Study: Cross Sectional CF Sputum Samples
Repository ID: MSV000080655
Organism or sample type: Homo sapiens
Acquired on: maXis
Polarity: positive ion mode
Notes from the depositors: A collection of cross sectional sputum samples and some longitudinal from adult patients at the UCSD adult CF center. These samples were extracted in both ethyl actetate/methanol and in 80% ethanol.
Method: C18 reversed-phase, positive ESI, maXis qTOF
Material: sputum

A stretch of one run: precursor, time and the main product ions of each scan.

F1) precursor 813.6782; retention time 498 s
- tall [25-100%]: 184.063
- medium [5-25%]: 121.081 / 123.023 / 141.146 / 183.853 / 189.008 / 220.050 / 256.073 / 339.279 / 346.949 / 373.205 / 374.268 / 421.245 / 659.750

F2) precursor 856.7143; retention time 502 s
- tall [25-100%]: 184.062 / 856.702
- medium [5-25%]: 138.038 / 185.041 / 185.062 / 283.006 / 365.129 / 423.161 / 437.283 / 485.248 / 653.470 / 717.470 / 852.723 / 854.700

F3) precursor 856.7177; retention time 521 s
- tall [25-100%]: 184.062
- medium [5-25%]: 80.884 / 86.075 / 134.986 / 168.091 / 184.019 / 184.093 / 185.063 / 307.967 / 576.504 / 726.547 / 794.591 / 853.675 / 856.719

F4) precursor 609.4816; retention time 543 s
- tall [25-100%]: 327.222
- medium [5-25%]: 328.227 / 553.361
- short [0-5%]: 104.091 / 144.085 / 211.032 / 265.131 / 282.278 / 327.994 / 329.089 / 329.232 / 330.214 / 345.226 / 396.289

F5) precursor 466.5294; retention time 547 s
- tall [25-100%]: 466.531
- medium [5-25%]: 81.050 / 109.079 / 149.019 / 154.996 / 157.203 / 182.105 / 195.088 / 294.315 / 300.295 / 333.176 / 341.300 / 350.033 / 361.023

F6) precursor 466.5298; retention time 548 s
- tall [25-100%]: 466.529
- medium [5-25%]: 85.082 / 109.084 / 124.991 / 127.000 / 128.941 / 179.054 / 194.952 / 201.033 / 243.281 / 312.315 / 341.296 / 383.282 / 404.351

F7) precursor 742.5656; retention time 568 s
- tall [25-100%]: 184.062
- medium [5-25%]: 124.987 / 146.967 / 185.064 / 194.989 / 265.905 / 434.362 / 543.248 / 582.774 / 599.509 / 602.523 / 605.563 / 683.494 / 742.567

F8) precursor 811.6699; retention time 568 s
- tall [25-100%]: 184.063 / 207.987
- medium [5-25%]: 176.058 / 185.068 / 204.078 / 305.968 / 339.280 / 359.993 / 401.251 / 476.390 / 683.505 / 808.599 / 809.612 / 811.681

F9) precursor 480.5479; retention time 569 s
- tall [25-100%]: 480.545
- medium [5-25%]: 80.929 / 85.078 / 97.924 / 176.047 / 230.133 / 239.135 / 243.286 / 244.843 / 256.295 / 283.170 / 319.108 / 337.100 / 464.515

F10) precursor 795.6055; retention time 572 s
- tall [25-100%]: 184.062
- medium [5-25%]: 120.952 / 124.985 / 185.069 / 194.994 / 284.835 / 479.018 / 527.286 / 543.478 / 606.563 / 607.550 / 667.493 / 733.503 / 735.535

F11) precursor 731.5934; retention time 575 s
- tall [25-100%]: 184.062
- medium [5-25%]: 98.093 / 137.117 / 145.097 / 149.119 / 151.136 / 160.027 / 185.068 / 194.189 / 284.262 / 339.285 / 352.925 / 392.286 / 491.239

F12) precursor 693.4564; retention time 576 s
- tall [25-100%]: 184.061 / 329.238 / 693.450
- medium [5-25%]: 169.072 / 177.096 / 242.145 / 249.089 / 292.128 / 299.221 / 330.238 / 346.117 / 409.247 / 517.579 / 691.509

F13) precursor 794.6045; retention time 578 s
- tall [25-100%]: 184.063
- medium [5-25%]: 97.043 / 107.951 / 137.122 / 146.965 / 185.065 / 603.525 / 605.548 / 606.543 / 608.503 / 731.484 / 734.545 / 736.561 / 794.602

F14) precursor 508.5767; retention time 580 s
- tall [25-100%]: 508.578
- medium [5-25%]: 123.014 / 129.044 / 133.073 / 134.986 / 138.110 / 153.112 / 167.026 / 176.051 / 222.887 / 240.218 / 257.792 / 346.786 / 429.318

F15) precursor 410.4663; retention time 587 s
- tall [25-100%]: 410.467
- medium [5-25%]: 56.968 / 110.068 / 117.941 / 132.975 / 159.859 / 184.885 / 186.209 / 187.102 / 246.991 / 254.043 / 256.170 / 301.141 / 315.051

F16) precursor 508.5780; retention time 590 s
- tall [25-100%]: 508.577
- medium [5-25%]: 134.975 / 149.121 / 176.058 / 178.884 / 209.107 / 224.082 / 242.281 / 244.841 / 248.857 / 255.048 / 302.286 / 349.126 / 427.228

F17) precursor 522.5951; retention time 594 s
- tall [25-100%]: 226.936 / 337.094 / 520.581 / 522.588
- medium [5-25%]: 90.961 / 104.984 / 107.951 / 184.877 / 252.057 / 286.838 / 292.288 / 316.192 / 395.004 / 483.078

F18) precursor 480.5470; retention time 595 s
- tall [25-100%]: 480.548
- medium [5-25%]: 336.969 / 379.335 / 382.135
- short [0-5%]: 89.039 / 132.972 / 134.011 / 158.948 / 188.140 / 242.273 / 311.311 / 345.152 / 399.294 / 463.030

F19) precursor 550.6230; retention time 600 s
- tall [25-100%]: 550.627
- medium [5-25%]: 95.070 / 100.096 / 134.990 / 158.049 / 165.081 / 186.895 / 233.010 / 266.275 / 298.341 / 308.103 / 308.180 / 427.264 / 548.398

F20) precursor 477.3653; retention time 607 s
- tall [25-100%]: 88.063 / 90.962 / 109.088 / 119.073 / 134.991 / 162.030 / 206.079 / 211.055 / 216.910 / 242.841 / 256.258 / 257.276 / 283.257 / 337.131

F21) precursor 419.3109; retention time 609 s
- tall [25-100%]: 149.010 / 150.012
- medium [5-25%]: 80.934 / 82.928 / 105.058 / 132.970 / 143.997 / 149.036 / 158.947 / 167.031 / 184.882 / 185.883 / 304.127 / 353.082

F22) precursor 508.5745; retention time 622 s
- tall [25-100%]: 508.578
- medium [5-25%]: 108.984 / 132.970 / 134.004 / 175.939 / 176.055 / 184.882 / 228.190 / 243.834 / 256.298 / 268.300 / 282.308 / 329.143 / 492.563

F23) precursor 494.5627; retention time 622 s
- tall [25-100%]: 494.562
- medium [5-25%]: 80.925 / 124.918 / 164.046 / 178.892 / 180.972 / 185.886 / 218.913 / 233.026 / 253.030 / 259.112 / 309.103 / 371.363 / 409.159

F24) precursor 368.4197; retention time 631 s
- tall [25-100%]: 368.423
- medium [5-25%]: 160.020 / 172.035 / 177.064 / 184.878 / 185.878 / 187.088 / 189.101 / 208.076 / 242.166 / 248.127 / 255.058 / 329.179 / 366.144

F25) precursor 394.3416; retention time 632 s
- tall [25-100%]: 134.082 / 322.249 / 394.341
- medium [5-25%]: 90.955 / 103.994 / 131.999 / 153.084 / 159.070 / 159.105 / 169.033 / 170.084 / 323.136 / 323.254 / 324.252

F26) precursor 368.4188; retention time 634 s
- tall [25-100%]: 368.420
- medium [5-25%]: 103.991 / 116.089 / 149.082 / 162.991 / 168.024 / 172.160 / 175.136 / 176.054 / 184.163 / 203.045 / 250.116 / 324.327 / 335.798

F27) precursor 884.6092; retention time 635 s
- tall [25-100%]: 297.333 / 884.602
- medium [5-25%]: 118.086 / 158.945 / 307.925 / 313.166 / 332.927 / 340.767 / 349.078 / 366.799 / 445.321 / 484.810 / 692.777 / 844.009

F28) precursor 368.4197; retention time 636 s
- tall [25-100%]: 368.420
- medium [5-25%]: 82.923 / 95.069 / 100.097 / 147.000 / 151.133 / 176.056 / 176.085 / 184.878 / 190.114 / 268.255 / 298.057 / 325.340 / 361.062

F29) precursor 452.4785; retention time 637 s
- tall [25-100%]: 452.479
- medium [5-25%]: 132.977 / 134.006 / 146.080 / 184.881 / 200.193 / 228.222 / 229.222 / 230.230 / 244.837 / 275.092 / 284.283 / 285.278 / 319.108

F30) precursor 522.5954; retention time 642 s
- tall [25-100%]: 522.592
- medium [5-25%]: 89.043 / 117.070 / 121.051 / 125.065 / 134.990 / 154.048 / 184.880 / 212.206 / 216.108 / 233.013 / 254.278 / 330.057 / 520.592

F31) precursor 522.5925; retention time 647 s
- tall [25-100%]: 158.950 / 480.516 / 522.591
- medium [5-25%]: 90.074 / 90.954 / 133.080 / 146.997 / 159.957 / 162.985 / 184.875 / 218.908 / 220.061 / 336.158 / 444.097

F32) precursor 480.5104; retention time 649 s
- tall [25-100%]: 480.509
- medium [5-25%]: 55.953 / 107.957 / 116.091 / 168.930 / 172.047 / 184.874 / 216.921 / 228.226 / 248.014 / 284.287 / 296.284 / 464.476 / 477.475

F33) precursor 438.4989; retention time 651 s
- tall [25-100%]: 438.500
- medium [5-25%]: 103.992 / 184.876 / 210.079 / 213.003 / 268.094 / 277.899 / 342.280
- short [0-5%]: 229.229 / 242.270 / 248.033 / 270.309 / 286.299 / 323.158

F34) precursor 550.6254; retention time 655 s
- tall [25-100%]: 550.624
- medium [5-25%]: 124.071 / 200.946 / 216.910 / 252.979 / 271.310 / 298.994 / 317.002 / 330.240 / 338.112 / 410.108 / 453.333 / 494.556 / 548.605

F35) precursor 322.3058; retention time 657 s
- tall [25-100%]: 322.306
- medium [5-25%]: 78.968 / 136.055 / 140.123 / 151.087 / 189.002 / 213.096 / 219.095 / 254.128 / 255.067 / 293.158 / 320.167 / 320.241 / 320.320

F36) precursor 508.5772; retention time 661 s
- tall [25-100%]: 195.116 / 506.528 / 508.577
- medium [5-25%]: 133.078 / 162.035 / 176.054 / 183.185 / 205.033 / 216.911 / 297.912 / 317.175 / 371.186 / 464.515 / 492.544

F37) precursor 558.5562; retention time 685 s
- tall [25-100%]: 226.943 / 558.556
- medium [5-25%]: 90.959 / 148.001 / 158.951 / 173.061 / 184.879 / 216.909 / 249.146 / 252.986 / 282.815 / 326.171 / 354.985 / 476.815

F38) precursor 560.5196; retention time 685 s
- tall [25-100%]: 558.476 / 560.516
- medium [5-25%]: 80.929 / 88.029 / 100.094 / 134.991 / 158.950 / 162.033 / 176.051 / 227.229 / 293.114 / 319.872 / 359.254 / 558.566

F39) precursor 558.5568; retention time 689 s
- tall [25-100%]: 132.971 / 144.057 / 158.955 / 163.037 / 188.014 / 216.935 / 225.041 / 227.200 / 240.262 / 242.832 / 276.873 / 321.923 / 415.014 / 558.556

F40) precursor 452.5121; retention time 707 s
- tall [25-100%]: 452.516
- medium [5-25%]: 90.955 / 144.068 / 158.948 / 163.036 / 163.064 / 171.974 / 196.085 / 247.087 / 247.162 / 256.284 / 309.167 / 410.436 / 411.222

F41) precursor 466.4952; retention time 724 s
- tall [25-100%]: 270.274 / 466.492
- medium [5-25%]: 85.082 / 88.055 / 134.986 / 162.985 / 214.204 / 221.113 / 224.829 / 239.135 / 242.239 / 244.237 / 295.092 / 419.171

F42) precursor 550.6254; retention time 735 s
- tall [25-100%]: 216.915 / 550.627
- medium [5-25%]: 119.075 / 133.069 / 161.012 / 162.033 / 165.012 / 176.057 / 204.962 / 211.023 / 253.935 / 255.045 / 297.284 / 482.566

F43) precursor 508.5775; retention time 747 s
- tall [25-100%]: 508.577
- medium [5-25%]: 103.991 / 121.998 / 167.033 / 176.051 / 218.913 / 226.200 / 253.286 / 254.277 / 255.238 / 284.291 / 323.902 / 389.166 / 506.573

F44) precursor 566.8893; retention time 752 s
- tall [25-100%]: 158.951 / 226.940 / 282.270 / 283.275 / 310.301
- medium [5-25%]: 162.030 / 167.036 / 176.063 / 216.908 / 284.288 / 305.001 / 311.308 / 449.230 / 547.322

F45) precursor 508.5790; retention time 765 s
- tall [25-100%]: 508.578
- medium [5-25%]: 100.096 / 103.989 / 134.991 / 160.025 / 177.104 / 194.062 / 242.776 / 254.277 / 256.256 / 258.281 / 358.884 / 370.428 / 382.901

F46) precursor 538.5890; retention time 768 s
- tall [25-100%]: 282.273 / 282.306 / 536.574 / 538.586
- medium [5-25%]: 86.085 / 178.892 / 190.004 / 264.261 / 281.253 / 283.279 / 283.307 / 284.295 / 285.290 / 492.552

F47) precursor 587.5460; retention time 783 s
- tall [25-100%]: 90.959 / 587.547
- medium [5-25%]: 82.924 / 190.917 / 200.939 / 208.899 / 216.916 / 248.994 / 266.842 / 290.082 / 323.154 / 449.251 / 546.559 / 585.477

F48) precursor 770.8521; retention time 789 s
- tall [25-100%]: 163.994 / 184.061 / 226.941
- medium [5-25%]: 104.092 / 174.040 / 186.078 / 216.912 / 228.947 / 362.920 / 385.262 / 430.912 / 439.147 / 484.166 / 585.503

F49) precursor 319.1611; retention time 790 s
- tall [25-100%]: 213.105 / 236.091 / 278.130 / 319.160
- medium [5-25%]: 118.051 / 129.006 / 197.087 / 214.110 / 227.118 / 237.104 / 239.131 / 276.123 / 285.137 / 297.350
